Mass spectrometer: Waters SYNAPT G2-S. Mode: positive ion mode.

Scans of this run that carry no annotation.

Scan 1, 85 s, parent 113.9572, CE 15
mz_array: [67.8603, 99.5902, 71.7542, 71.7830, 92.5738]
intensity_array: [100, 100, 88, 58, 58]

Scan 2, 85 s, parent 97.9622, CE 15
mz_array: [55.4808]
intensity_array: [100]

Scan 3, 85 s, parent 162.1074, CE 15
mz_array: [162.1069, 103.0312, 102.0858, 124.9491, 115.9055, 133.0586, 85.0205, 117.0656, 85.0238]
intensity_array: [100, 87, 30, 27, 18, 14, 11, 10, 4]

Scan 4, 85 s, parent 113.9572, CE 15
mz_array: [72.6846]
intensity_array: [100]

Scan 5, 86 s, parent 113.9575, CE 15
mz_array: [103.9604, 101.5811, 87.4556, 83.1918, 101.3214]
intensity_array: [100, 87, 65, 49, 39]

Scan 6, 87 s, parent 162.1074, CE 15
mz_array: [102.0858, 103.0335, 162.1064, 103.0004, 150.1137]
intensity_array: [100, 75, 32, 26, 10]

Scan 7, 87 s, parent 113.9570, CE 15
mz_array: [60.9118]
intensity_array: [100]

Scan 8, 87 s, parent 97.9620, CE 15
mz_array: [50.5181, 52.7111]
intensity_array: [100, 100]

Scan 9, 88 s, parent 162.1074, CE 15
mz_array: [103.0337, 162.1076, 102.0818, 90.9615, 124.0987, 103.0293, 135.0750, 96.0730]
intensity_array: [100, 88, 23, 22, 16, 15, 10, 8]

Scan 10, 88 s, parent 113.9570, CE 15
mz_array: [97.0015]
intensity_array: [100]

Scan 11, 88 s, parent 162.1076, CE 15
mz_array: [162.1079, 102.0840, 146.0696, 58.0473, 86.0833, 103.0104, 134.1247, 103.0334, 123.8521, 126.0535, 60.0736, 103.0892, 129.0650]
intensity_array: [100, 42, 35, 26, 12, 12, 11, 10, 10, 8, 8, 8, 8]

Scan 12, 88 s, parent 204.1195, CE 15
mz_array: [85.0213, 204.1235, 83.9253, 125.9651, 85.0763, 98.9807, 151.8040, 136.9457, 86.0245, 129.8912]
intensity_array: [100, 82, 38, 21, 16, 15, 14, 13, 13, 12]

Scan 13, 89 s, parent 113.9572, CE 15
mz_array: [53.2664, 72.9307, 68.0904, 99.0635]
intensity_array: [100, 100, 71, 54]

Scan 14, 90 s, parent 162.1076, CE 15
mz_array: [162.1104, 102.0826, 120.0630, 103.0313, 102.9893, 162.1043]
intensity_array: [100, 80, 74, 66, 27, 13]

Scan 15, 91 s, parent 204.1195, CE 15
mz_array: [85.0211, 144.0974, 204.1185, 154.9794, 106.9529, 84.0747, 121.0014, 86.0245]
intensity_array: [100, 31, 8, 5, 3, 3, 2, 2]

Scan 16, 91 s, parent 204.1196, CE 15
mz_array: [85.0217, 144.0963, 84.0744, 204.1194, 145.0441, 84.0717, 145.0993, 86.0238, 151.0520, 149.1211, 113.9266]
intensity_array: [100, 17, 15, 8, 6, 5, 5, 5, 3, 3, 2]

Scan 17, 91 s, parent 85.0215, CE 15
mz_array: [83.7210]
intensity_array: [100]

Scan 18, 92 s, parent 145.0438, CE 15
mz_array: [98.9526, 82.2158, 132.2876, 50.5307]
intensity_array: [100, 89, 71, 67]

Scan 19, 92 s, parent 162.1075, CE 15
mz_array: [102.0855, 58.4630]
intensity_array: [100, 71]

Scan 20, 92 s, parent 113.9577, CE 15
mz_array: [79.9583]
intensity_array: [100]

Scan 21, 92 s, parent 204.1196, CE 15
mz_array: [85.0212, 144.0955, 204.1189, 84.0739, 145.0432, 86.0260, 88.0297, 146.0474]
intensity_array: [100, 29, 27, 8, 7, 7, 3, 2]

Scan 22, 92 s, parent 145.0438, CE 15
mz_array: [145.0722]
intensity_array: [100]

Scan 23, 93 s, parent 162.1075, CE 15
mz_array: [86.0264, 60.0738, 57.0263, 162.1083, 98.0578]
intensity_array: [100, 76, 50, 48, 33]

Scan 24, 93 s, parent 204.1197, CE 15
mz_array: [85.0213, 144.0958, 204.1219, 129.0721, 84.0741, 166.9290, 118.8415, 145.0434, 77.9927]
intensity_array: [100, 17, 15, 7, 5, 3, 2, 2, 2]

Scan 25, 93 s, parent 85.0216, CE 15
mz_array: [82.2753]
intensity_array: [100]

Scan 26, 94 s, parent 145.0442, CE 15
mz_array: [127.8685, 86.0254, 85.0218]
intensity_array: [100, 84, 74]

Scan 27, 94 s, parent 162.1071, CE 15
mz_array: [162.1089, 85.0231, 66.9378, 103.0330, 102.0863]
intensity_array: [100, 66, 45, 37, 15]

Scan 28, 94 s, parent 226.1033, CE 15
mz_array: [151.4661]
intensity_array: [100]

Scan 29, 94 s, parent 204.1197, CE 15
mz_array: [85.0212, 204.1187, 144.0957, 84.0738, 145.0418, 86.0255, 144.1425, 145.0986]
intensity_array: [100, 28, 25, 23, 4, 3, 3, 2]

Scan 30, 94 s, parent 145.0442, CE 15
mz_array: [104.0009, 129.0635]
intensity_array: [100, 52]
